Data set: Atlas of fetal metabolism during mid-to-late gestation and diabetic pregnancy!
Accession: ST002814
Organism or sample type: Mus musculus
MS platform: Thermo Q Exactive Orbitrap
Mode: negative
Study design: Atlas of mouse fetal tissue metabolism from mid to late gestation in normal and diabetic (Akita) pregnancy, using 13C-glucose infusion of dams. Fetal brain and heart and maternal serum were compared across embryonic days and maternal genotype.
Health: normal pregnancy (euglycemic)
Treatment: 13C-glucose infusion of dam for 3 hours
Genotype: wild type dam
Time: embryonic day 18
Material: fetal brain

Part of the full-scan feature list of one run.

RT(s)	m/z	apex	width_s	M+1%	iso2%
218	355.0223	5.2e4	22	-	-
218	165.9946	4.8e4	29	-	-
218	144.0644	4.1e4	51	-	-
218	306.0241	3.4e4	26	-	-
218	185.0114	3.1e4	42	-	-
218	355.0582	3.1e4	32	-	-
218	407.1073	2.9e4	29	-	-
218	378.0079	2.8e4	26	-	-
218	174.0537	2.6e4	35	-	-
218	181.0236	2.1e4	35	-	-
218	489.0982	2.1e4	19	-	-
218	328.1045	1.9e4	45	-	-
218	161.0799	1.9e4	39	-	-
218	422.0707	1.8e4	29	-	-
218	170.0184	1.8e4	32	-	-
218	589.0942	1.6e4	13	-	-
218	203.1016	1.2e4	16	-	-
218	157.0095	1.0e4	19	-	-
222	187.9976	1.6e5	35	-	-
222	377.1026	1.1e5	39	-	-
222	190.0157	1.0e5	42	-	-
222	182.9325	7.6e4	29	-	-
222	167.0151	5.5e4	35	-	-
222	227.9901	4.3e4	32	-	-
222	100.0020	4.0e4	26	-	-
222	301.0700	3.0e4	19	-	-
222	370.9520	2.9e4	35	-	-
222	202.0701	2.7e4	77	-	-
222	461.9635	2.2e4	26	-	-
222	371.0317	2.1e4	42	-	-
222	333.0405	1.9e4	16	-	-
222	249.9981	1.9e4	26	-	-
222	383.1098	1.8e4	19	-	-
222	138.9991	1.3e4	19	-	-
225	105.0447	6.4e4	29	-	-
225	166.0371	5.7e4	35	-	-
225	258.9188	4.3e4	223	-	-
225	166.0734	4.1e4	22	-	-
225	142.0487	4.0e4	194	-	-
225	72.9913	2.8e4	51	-	-
225	443.9531	1.9e4	26	-	-
225	386.0371	1.6e4	19	-	-
225	123.0543	1.4e4	64	-	-
225	293.9619	1.3e4	19	-	-
225	183.0409	1.0e4	29	-	-
225	203.9718	1.0e4	13	-	-
228	339.9801	1.3e5	35	-	-
228	216.0854	1.1e5	48	-	-
228	163.0378	3.6e4	39	-	-
228	251.0764	3.0e4	35	-	-
228	327.0823	3.0e4	39	-	-
228	379.1690	2.5e4	19	-	-
228	400.1578	2.3e4	16	-	-
228	298.1035	2.0e4	45	-	-
228	165.9585	1.8e4	23	-	-
228	165.9859	1.7e4	32	-	-
228	124.0052	1.5e4	35	-	-
228	257.9225	1.1e4	16	-	-
228	433.1110	1.1e4	22	-	-
231	111.0066	4.8e4	48	-	-
231	182.9921	4.3e4	22	-	-
231	147.0640	3.9e4	45	-	-
231	203.0304	3.7e4	35	-	-
231	166.0447	3.6e4	112	-	-
231	417.9570	2.8e4	22	-	-
231	169.0598	2.8e4	61	-	-
231	392.1351	2.8e4	39	-	-
231	340.0314	2.7e4	35	-	-
231	230.9839	1.7e4	112	-	-
235	178.0157	1.7e5	32	-	-
235	182.9354	1.3e5	109	-	-
235	89.0445	1.1e5	13	-	-
235	182.9533	9.8e4	61	-	-
235	165.9922	8.3e4	35	-	-
235	92.0404	6.6e4	13	-	-
235	135.0430	6.6e4	35	-	-
235	411.1051	3.1e4	35	-	-
235	82.9521	1.9e4	13	-	-
235	240.1414	1.8e4	119	-	-
235	144.9652	1.7e4	103	-	-
235	166.0037	1.5e4	26	-	-
238	166.0246	4.1e4	32	-	-
238	327.0208	3.9e4	23	-	-
238	250.0733	3.4e4	45	-	-
238	150.0208	3.4e4	35	-	-
238	351.1294	3.0e4	16	-	-
238	235.0801	2.9e4	45	-	-
238	74.0227	2.7e4	36	-	-
238	248.0519	2.5e4	23	-	-
238	165.0668	2.2e4	19	-	-
238	289.1383	1.8e4	32	-	-
238	126.0288	1.5e4	29	-	-
241	88.9994	1.4e5	13	-	-
241	147.0429	1.0e5	26	-	-
241	90.0356	9.9e4	26	-	-
241	462.1693	8.8e4	29	26	-
241	328.0426	7.2e4	39	-	-
241	338.0340	4.7e4	36	-	-
241	184.9876	3.9e4	147	-	-
241	291.9937	3.3e4	29	-	-
241	279.0657	3.2e4	26	-	-
241	434.1378	2.9e4	19	-	-
241	133.0292	2.7e4	32	-	-
241	139.0491	2.6e4	32	-	-
241	182.9417	2.5e4	80	-	-
241	353.1124	2.5e4	23	-	-
241	287.0681	2.2e4	29	-	-
241	250.1427	2.1e4	128	-	-
241	96.9828	2.0e4	229	-	-
241	122.0226	1.7e4	116	-	-
241	132.9650	1.5e4	119	-	-
241	127.0128	1.5e4	67	-	-
244	433.0698	1.8e5	35	19	-
244	265.0420	1.5e5	32	12	-
244	425.1167	1.4e5	26	31	-
244	193.0598	1.3e5	29	-	-
244	350.1063	1.3e5	42	16	-
244	188.0497	6.4e4	26	-	-
244	115.0186	4.7e4	29	-	-
244	412.1004	4.7e4	16	-	-
244	164.0912	4.1e4	23	-	-
244	440.0939	3.7e4	23	-	-
244	425.0096	2.8e4	35	-	-
244	80.0099	1.8e4	128	-	-
244	179.0193	1.5e4	29	-	-
247	87.0069	1.8e5	35	9	23
247	404.1276	1.6e5	29	19	-
247	341.0766	5.8e4	26	-	-
247	487.1272	4.6e4	26	-	-
247	90.0331	4.5e4	32	-	-
247	327.0418	3.5e4	32	-	-
247	201.0553	3.2e4	23	-	-
247	192.0637	2.9e4	13	-	-
247	320.0892	2.4e4	26	-	-
247	437.0639	2.4e4	23	-	-
247	344.0867	2.1e4	16	-	-
247	187.0694	1.7e4	23	-	-
247	330.1280	1.4e4	19	-	-
251	89.0275	1.6e5	32	-	-
251	296.0975	1.2e5	35	-	-
251	454.1462	8.7e4	32	-	-
251	224.0202	7.2e4	32	-	-
251	301.1379	3.2e4	86	-	-
251	267.0576	3.0e4	29	-	-
251	112.0149	2.8e4	32	-	-
251	476.1277	2.7e4	26	-	-
251	411.1059	2.3e4	19	-	-
251	261.1475	2.2e4	268	-	-
251	281.0156	1.8e4	16	-	-
251	415.0628	1.7e4	16	-	-
251	340.0806	1.6e4	13	-	-
254	217.0331	1.4e5	32	-	-
254	92.0562	1.2e5	22	-	-
254	481.1898	6.3e4	35	24	-
254	305.0341	3.8e4	29	-	-
254	278.0682	3.7e4	45	-	-
254	410.1535	3.3e4	19	-	-
254	111.0310	3.0e4	29	-	-
254	110.0227	3.0e4	58	-	-
254	286.0656	2.6e4	29	-	-
254	219.0399	2.3e4	26	-	-
254	197.9554	2.2e4	19	-	-
254	106.0389	2.1e4	16	-	-
254	242.1739	1.6e4	61	-	-
254	149.0536	1.6e4	13	-	-
257	279.0366	1.3e5	35	16	41
257	288.9836	1.1e5	35	-	-
257	435.0857	1.1e5	39	18	-
257	223.0371	1.1e5	35	-	-
257	413.1643	1.0e5	35	25	-
257	182.9328	8.9e4	9	-	-
257	379.0975	6.9e4	19	-	-
257	174.0385	6.0e4	39	-	-
257	192.0654	5.9e4	16	-	-
257	270.9734	4.9e4	32	-	-
257	324.0720	3.4e4	22	-	-
257	110.0339	3.0e4	58	-	-
257	192.9958	2.4e4	32	-	-
257	172.0593	2.4e4	51	-	-
257	265.1181	2.2e4	48	-	-
257	113.0587	2.1e4	139	-	-
257	117.0345	1.7e4	45	-	-
257	190.0587	1.6e4	16	-	-
260	157.0109	1.2e5	32	-	-
260	221.0100	1.1e5	32	24	-
260	115.0015	1.0e5	141	-	-
260	94.0481	9.0e4	29	-	-
260	89.0348	8.1e4	42	-	-
260	92.0094	7.4e4	35	-	-
260	346.1160	7.3e4	26	-	-
260	89.0441	6.5e4	16	-	-
260	183.0282	5.1e4	42	-	-
260	145.0119	4.4e4	42	-	-
260	197.0034	3.8e4	29	-	-
260	287.9874	3.6e4	29	-	-
260	188.0589	3.1e4	19	-	-
260	167.0515	2.5e4	133	-	-
260	362.1175	2.1e4	26	-	-
260	175.0225	1.7e4	57	-	-
264	374.1537	1.3e5	19	21	-
264	130.0396	1.1e5	13	-	-
264	226.0811	8.2e4	32	-	-
264	130.0796	5.9e4	13	-	-
264	181.0153	5.7e4	25	-	-
264	398.0848	4.7e4	16	-	-
264	182.9459	4.7e4	54	-	-
264	339.0475	4.5e4	13	-	-
264	174.0750	4.2e4	42	-	-
264	461.1486	4.0e4	16	-	-
264	99.0067	3.5e4	55	-	-
264	205.0888	3.0e4	32	-	-
264	361.1475	2.7e4	83	-	-
264	304.0499	2.6e4	26	-	-
264	152.9996	2.3e4	22	-	-
264	217.0504	2.2e4	16	-	-
264	142.0851	2.2e4	60	-	-
264	235.0372	2.0e4	22	-	-
264	240.1413	1.9e4	126	-	-
264	243.0853	1.9e4	63	-	-
264	448.1533	1.9e4	23	-	-
264	245.0658	1.9e4	26	-	-
264	144.9652	1.6e4	101	-	-
264	184.0704	1.4e4	22	-	-
264	346.0534	1.4e4	22	-	-
264	229.0695	1.3e4	54	-	-
267	169.0154	1.8e5	26	-	-
267	182.9864	9.8e4	32	-	-
267	130.1005	6.7e4	32	-	-
267	451.1431	5.2e4	13	-	-
267	231.0965	3.7e4	42	-	-
267	173.9819	3.3e4	25	-	-
267	325.9648	2.8e4	22	-	-
267	291.0868	2.8e4	13	-	-
267	130.0917	2.7e4	28	-	-
267	298.0212	2.6e4	19	-	-
267	413.0836	2.3e4	13	-	-
267	151.0382	2.0e4	54	-	-
267	375.0196	1.4e4	22	-	-
270	207.0752	1.8e5	29	-	-
270	339.1202	3.8e4	32	-	-
270	144.0432	2.8e4	19	-	-
270	324.1635	2.7e4	16	-	-
270	374.1179	2.4e4	16	-	-
270	342.0108	2.4e4	19	-	-
270	269.2465	1.6e4	82	-	-
270	239.0629	1.5e4	26	-	-
270	179.0644	1.5e4	25	-	-
273	322.1115	2.0e5	35	14	-
273	308.0709	1.0e5	19	-	-
273	130.0903	6.6e4	32	-	-
273	131.0432	6.2e4	35	-	-
273	267.0811	4.6e4	19	-	-
273	386.1175	4.3e4	32	-	-
273	348.0883	3.1e4	32	-	-
273	128.0175	2.8e4	28	-	-
273	363.0871	2.7e4	25	-	-
273	196.0707	2.6e4	29	-	-
273	236.0576	1.9e4	26	-	-
273	260.1271	1.5e4	28	-	-
276	235.9514	1.0e5	19	-	-
276	182.9700	9.6e4	120	-	-
276	236.0026	9.0e4	31	-	-
276	146.9638	8.8e4	13	-	-
276	202.1062	8.4e4	38	-	-
276	411.1236	7.5e4	35	-	-
276	280.0761	5.3e4	19	-	-
276	270.0996	5.2e4	25	-	-
276	130.0894	4.6e4	41	-	-
276	150.0150	4.5e4	32	-	-
276	273.0741	3.7e4	22	-	-
276	264.0717	3.2e4	25	-	-
276	158.0799	2.8e4	47	-	-
276	166.0594	2.4e4	72	-	-
276	444.1948	2.4e4	19	-	-
276	300.1176	2.4e4	22	-	-
276	213.0106	2.2e4	16	-	-
276	182.9808	2.2e4	25	-	-
276	253.0292	1.9e4	25	-	-
276	281.0964	1.8e4	13	-	-
280	160.0956	9.7e4	32	-	-
280	176.0543	7.2e4	32	-	-
280	158.1163	6.9e4	32	-	-
280	184.9657	6.7e4	98	-	-
280	301.9980	6.2e4	35	-	-
280	182.0471	4.7e4	25	-	-
280	131.0822	2.9e4	32	-	-
280	447.2057	2.4e4	44	-	-
280	142.9939	2.0e4	19	-	-
280	305.1343	1.5e4	25	-	-
280	157.0595	1.3e4	19	-	-
280	192.1008	1.1e4	35	-	-
283	280.0837	1.0e5	31	-	-
283	130.1023	7.7e4	31	-	-
283	156.0109	6.8e4	28	-	-
283	130.0802	6.1e4	38	-	-
283	182.9286	4.0e4	98	-	-
283	250.0659	3.8e4	19	-	-
283	157.0144	3.2e4	25	-	-
283	130.1248	3.0e4	29	-	-
283	130.0658	2.9e4	32	-	-
283	390.1304	2.4e4	35	-	-
283	184.0958	2.2e4	35	-	-
283	128.0498	2.0e4	25	-	-
283	185.0908	1.8e4	29	-	-
283	215.1015	1.6e4	28	-	-
283	204.1131	1.5e4	22	-	-
283	158.0177	1.5e4	19	-	-
283	266.1135	1.3e4	16	-	-
286	253.0478	1.5e5	28	8	-
286	342.1199	7.4e4	16	-	-
286	127.0492	6.2e4	25	-	-
286	264.1068	5.8e4	35	-	-
286	148.0347	3.6e4	13	-	-
286	189.0859	3.5e4	31	-	-
286	308.0785	3.0e4	38	-	-
286	284.0799	2.5e4	12	-	-
286	388.1331	2.3e4	28	-	-
286	233.0191	2.3e4	16	-	-
286	310.1272	2.2e4	111	-	-
286	343.0606	1.9e4	57	-	-
286	139.0491	1.5e4	22	-	-
286	160.9472	1.5e4	60	-	-
286	201.1109	1.5e4	25	-	-
286	129.9982	1.3e4	72	-	-
289	322.0061	1.3e5	22	-	-
289	390.1124	1.0e5	19	17	105
289	188.0341	8.4e4	22	-	-
289	319.0741	5.1e4	15	-	-
289	148.0221	5.0e4	22	-	-
289	198.0525	4.6e4	28	-	-
289	244.0295	4.5e4	15	-	-
289	104.0333	3.8e4	25	-	-
289	232.0239	3.1e4	19	-	-
289	359.1287	2.9e4	15	-	-
289	296.0712	2.2e4	15	-	-
289	231.0212	2.1e4	19	-	-
289	289.0530	2.1e4	28	-	-
289	317.0761	2.0e4	31	-	-
289	386.1789	1.9e4	85	-	-
289	209.0392	1.8e4	15	-	-
289	147.0407	1.7e4	19	-	-
289	138.9854	1.7e4	85	-	-
289	114.9342	1.6e4	47	-	-
289	246.1073	1.4e4	16	-	-
289	240.0443	1.2e4	22	-	-
292	116.0332	2.0e5	31	-	-
292	150.0373	2.0e5	22	-	-
292	126.0175	1.7e5	25	-	-
292	74.0229	1.1e5	25	-	-
292	182.8961	4.5e4	140	-	-
292	100.0384	4.4e4	28	-	-
292	148.0622	3.9e4	16	-	-
292	148.0356	3.9e4	22	-	-
292	283.1310	3.9e4	22	-	-
292	168.0256	3.5e4	25	-	-
292	182.0104	3.0e4	19	-	-
292	337.0854	2.9e4	22	-	-
292	357.1308	2.5e4	25	-	-
292	384.1494	2.0e4	12	-	-
292	287.1225	1.8e4	22	-	-
292	82.0279	1.7e4	16	-	-
292	478.1571	1.7e4	22	-	-
292	211.1067	1.7e4	44	-	-
292	134.0801	1.5e4	19	-	-
292	234.0961	1.4e4	22	-	-
292	177.0384	1.4e4	31	-	-
295	192.0311	1.3e5	47	-	-
295	115.0016	1.0e5	69	-	-
295	210.0419	7.7e4	31	-	-
295	146.0630	6.0e4	22	-	-
295	126.9029	5.0e4	22	-	-
295	146.0497	4.1e4	22	-	-
295	134.0260	3.5e4	22	-	-
295	320.0593	3.1e4	31	-	-
295	293.0968	2.7e4	19	-	-
295	139.0127	2.5e4	31	-	-
295	146.0486	2.4e4	19	-	-
295	325.1113	2.4e4	31	-	-
295	418.1796	2.3e4	53	-	-
295	266.0873	2.3e4	31	-	-
295	106.0390	1.9e4	31	-	-
295	322.0575	1.8e4	22	-	-
295	266.0606	1.7e4	13	-	-
295	219.0962	1.6e4	16	-	-
295	137.0251	1.4e4	37	-	-
298	320.0083	6.7e4	28	-	-
298	369.0577	6.2e4	16	-	-
298	176.0000	5.1e4	25	-	-
298	216.0968	4.0e4	28	-	-
298	209.0217	3.1e4	22	-	-
298	124.9839	3.0e4	12	-	-
298	199.0696	2.8e4	40	-	-
298	342.1407	1.8e4	12	-	-
298	169.0848	1.5e4	40	-	-
298	426.0187	1.4e4	37	-	-
301	320.1588	1.6e5	22	17	-
301	429.1505	8.9e4	25	-	-
301	336.0763	6.9e4	22	34	-
301	124.9742	4.2e4	22	-	-
301	116.0485	3.9e4	28	-	-
